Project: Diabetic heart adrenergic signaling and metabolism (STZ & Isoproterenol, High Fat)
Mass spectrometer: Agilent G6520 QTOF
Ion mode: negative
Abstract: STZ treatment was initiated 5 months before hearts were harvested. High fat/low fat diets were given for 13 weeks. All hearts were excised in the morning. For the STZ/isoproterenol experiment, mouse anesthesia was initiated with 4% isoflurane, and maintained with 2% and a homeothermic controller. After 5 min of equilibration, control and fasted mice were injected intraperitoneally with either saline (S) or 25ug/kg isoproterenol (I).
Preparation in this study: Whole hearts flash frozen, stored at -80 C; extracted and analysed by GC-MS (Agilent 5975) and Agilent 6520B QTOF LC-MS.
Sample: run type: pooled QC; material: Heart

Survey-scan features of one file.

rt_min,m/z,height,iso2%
10.31,212.011,5.5e3,-
10.42,699.454,6.8e3,-
10.46,834.504,4.2e4,18
10.46,94.920,5.8e3,-
10.47,92.923,7.7e3,-
10.47,150.879,4.9e3,-
10.50,861.524,1.2e4,-
10.52,268.790,9.8e3,-
10.52,270.787,6.2e3,-
10.52,868.537,6.0e3,-
10.52,266.793,5.2e3,-
10.54,145.046,3.6e4,1
10.54,300.028,1.2e4,9
10.57,270.965,5.1e3,-
10.59,983.538,7.3e3,22
10.65,856.487,6.4e3,-
10.69,188.931,8.3e3,-
10.69,246.888,5.6e3,-
10.74,108.985,8.0e3,-
10.74,192.999,5.5e3,-
10.77,114.019,2.2e4,-
10.77,111.001,9.0e3,-
10.77,223.010,8.0e3,-
10.77,171.019,7.9e3,-
10.77,146.976,6.4e3,-
10.79,187.034,1.2e6,2
10.79,186.037,2.8e5,-
10.79,89.020,6.5e3,-
10.79,293.023,5.6e3,-
10.79,87.004,5.0e3,-
10.80,115.015,8.8e4,1
10.80,1009.998,3.9e4,5
10.80,221.001,1.2e4,-
10.80,148.977,6.2e3,-
10.85,103.035,5.3e3,-
10.89,201.048,3.8e4,-
10.89,200.052,8.6e3,-
10.89,181.042,4.9e3,-
10.90,287.048,6.5e3,-
10.92,122.961,6.9e3,-
10.95,189.032,2.3e4,-
10.99,965.974,6.9e3,-
11.05,316.109,6.4e3,-
11.05,452.162,5.9e3,-
11.07,226.080,7.5e3,-
11.07,549.157,7.1e3,13
11.07,88.036,6.9e3,-
11.09,218.095,3.8e5,1
11.09,322.066,2.3e4,8
11.09,146.075,2.2e4,-
11.09,445.185,1.8e4,-
11.09,276.052,8.1e3,37
11.09,254.070,7.4e3,-
11.09,240.077,7.3e3,-
11.10,438.157,7.1e3,10
11.10,321.070,5.2e3,-
11.18,309.101,3.7e4,7
11.25,128.029,6.7e4,-
11.27,150.010,5.9e3,-
11.47,469.086,5.1e3,-
11.60,173.096,1.7e4,-
11.60,217.074,1.4e4,-
11.62,131.076,4.7e3,-
11.77,892.580,8.1e3,-
11.90,151.019,1.8e5,-
11.90,108.015,9.8e3,-
11.95,225.090,1.5e4,-
12.28,279.041,9.3e3,-
12.28,381.071,5.8e3,-
12.30,135.023,7.1e4,2
12.48,245.033,2.3e4,7
12.59,286.049,3.3e4,6
12.59,166.010,9.2e3,8
12.63,59.011,8.7e3,-
12.64,145.091,1.6e4,-
12.64,195.042,5.3e3,-
13.07,154.912,5.2e3,-
13.16,220.878,1.0e4,-
13.17,236.851,1.2e4,25
13.36,324.081,7.0e3,-
13.84,167.013,1.8e4,-
13.97,225.943,4.8e3,-
13.99,169.978,3.7e4,10
13.99,154.005,1.6e4,-
13.99,362.949,8.0e3,19
13.99,378.924,7.5e3,-
14.00,303.012,3.3e4,9
14.00,114.998,1.8e4,2
14.00,287.038,1.6e4,-
14.00,340.968,8.6e3,18
14.00,114.014,7.4e3,-
14.00,324.993,5.7e3,-
14.02,132.024,2.7e5,1
14.02,88.035,5.2e3,-
14.02,71.010,5.0e3,-
14.04,376.963,8.9e3,-
14.05,317.027,4.0e4,9
14.05,354.983,1.4e4,16
14.05,339.008,9.2e3,-
14.05,392.939,8.2e3,-
14.07,301.054,1.6e4,-
14.10,129.028,5.3e3,-
14.12,146.039,6.0e5,1
14.12,128.029,7.9e4,1
14.12,331.043,7.1e4,9
14.12,102.051,6.6e4,1
14.12,315.069,2.8e4,-
14.12,353.023,2.0e4,-
14.14,183.993,5.4e4,9
14.14,368.997,2.9e4,16
14.14,168.020,2.4e4,-
14.14,390.979,1.8e4,-
14.14,406.952,1.5e4,28
14.14,375.006,5.6e3,-
14.17,239.958,5.3e3,-
14.19,257.924,5.4e3,-
14.32,220.878,7.0e3,-
14.34,236.852,7.1e3,-
14.45,428.012,5.9e3,-
14.48,540.037,3.1e4,5
14.48,577.991,7.1e3,14
14.77,138.935,4.8e3,-
15.13,239.024,5.9e3,-
15.45,445.037,1.9e4,4
15.73,328.045,4.9e3,-
15.74,168.035,5.8e3,-
15.76,306.065,5.7e4,7
15.81,344.019,6.2e3,-
16.34,140.005,1.0e4,-
18.26,425.066,9.1e3,13
18.30,252.044,5.0e3,-
18.33,286.901,7.8e3,-
18.45,318.065,1.8e4,8
18.51,232.915,2.0e4,-
18.53,208.925,5.3e3,-
18.56,172.950,9.3e3,-
18.61,124.001,1.4e4,-
18.63,224.013,4.1e4,6
18.73,188.047,5.5e3,-
18.80,613.119,6.3e3,9
18.85,174.032,5.7e4,-
18.85,130.044,1.1e4,-
18.89,606.054,3.0e4,6
18.96,399.085,2.7e4,9
18.96,147.022,2.3e4,-
18.96,129.013,7.9e3,-
19.03,187.089,8.2e3,-
19.03,117.012,7.5e3,-
19.08,114.998,7.7e4,-
19.08,71.010,1.7e4,-
19.08,135.022,1.6e4,89
19.09,133.007,2.1e5,-
19.09,275.010,7.4e4,4
19.09,274.014,1.9e4,-
19.09,236.978,1.4e4,7
19.09,279.024,8.5e3,-
19.09,308.980,7.6e3,14
19.11,314.953,8.6e3,-
19.29,582.043,5.1e3,-
19.31,560.061,3.5e4,5
19.39,229.002,8.5e4,-
19.39,96.964,2.2e4,-
19.39,459.015,1.7e4,-
19.39,138.972,1.3e4,-
19.39,384.952,1.2e4,-
19.39,270.956,7.9e3,-
19.39,306.977,5.8e3,-
19.43,401.011,2.1e4,-
19.43,192.980,4.7e3,-
19.46,170.998,9.4e4,-
19.46,326.948,1.7e4,-
19.46,343.007,1.5e4,-
19.46,212.953,5.6e3,-
19.46,248.972,5.4e3,-
19.51,784.124,3.5e4,9
19.51,265.031,1.6e4,-
19.54,289.021,1.0e4,-
19.56,357.075,2.8e4,7
19.57,259.011,6.5e4,2
19.57,489.025,5.5e3,-
19.59,210.991,6.8e3,-
19.64,382.086,6.4e4,3
19.67,309.089,8.1e3,-
19.74,709.087,6.4e3,23
19.74,322.032,6.2e3,-
19.79,323.016,3.5e4,4
19.79,304.049,7.2e3,-
19.81,611.124,1.9e5,14
19.81,305.056,1.6e4,-
19.81,306.063,1.3e4,7
19.82,633.105,2.3e4,15
19.84,649.078,9.7e3,25
19.87,288.936,7.8e3,-
19.96,286.900,6.9e3,-
19.97,232.914,2.0e4,-
20.14,368.023,2.4e4,-
20.14,361.060,2.3e4,-
20.14,579.970,5.4e3,-
20.14,210.991,5.1e3,-
20.14,731.050,5.0e3,15
